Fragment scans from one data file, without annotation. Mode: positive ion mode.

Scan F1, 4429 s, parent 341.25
- ++++ [over 70%]: 323.24
- + [up to 10%]: 108.99 121.04 135.13 143.06 149.11 156.88 161.06 231.19 247.28 295.31 299.30 305.33 313.33

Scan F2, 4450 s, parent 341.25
- ++++ [over 70%]: 323.23
- + [up to 10%]: 109.11 120.97 135.10 142.97 147.02 156.97 161.02 183.11 217.09 245.12 247.20 299.20 305.30

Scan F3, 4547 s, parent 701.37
- ++++ [over 70%]: 539.38
- ++ [10 to 30%]: 540.42
- + [up to 10%]: 305.24 347.15 365.29 366.23 421.30 683.42

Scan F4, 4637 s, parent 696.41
- ++++ [over 70%]: 617.54
- +++ [30 to 70%]: 359.21 536.64
- ++ [10 to 30%]: 359.87
- + [up to 10%]: 278.29 440.30 680.25

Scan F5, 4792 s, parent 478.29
- ++++ [over 70%]: 337.30
- + [up to 10%]: 460.35

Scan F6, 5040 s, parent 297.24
- ++++ [over 70%]: 279.24
- + [up to 10%]: 109.08 123.01 139.05 155.02 197.18 219.25 221.20 225.19 237.13 239.11 243.16 251.35 261.26

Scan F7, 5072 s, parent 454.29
- ++++ [over 70%]: 313.27
- + [up to 10%]: 436.25

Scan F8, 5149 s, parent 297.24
- ++++ [over 70%]: 279.24
- ++ [10 to 30%]: 239.19
- + [up to 10%]: 95.03 109.02 122.99 138.93 183.07 196.94 211.11 221.14 225.14 237.38 251.14 261.27

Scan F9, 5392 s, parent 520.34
- ++++ [over 70%]: 183.99
- +++ [30 to 70%]: 502.47

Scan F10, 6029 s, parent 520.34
- ++++ [over 70%]: 502.49
- +++ [30 to 70%]: 184.00

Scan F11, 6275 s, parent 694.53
- ++++ [over 70%]: 663.32
- ++ [10 to 30%]: 645.55
- + [up to 10%]: 277.32 351.27 505.42 545.35 607.49 611.16 611.76 627.50 629.15 644.86 648.55 676.46

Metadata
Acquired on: LTQ-FT
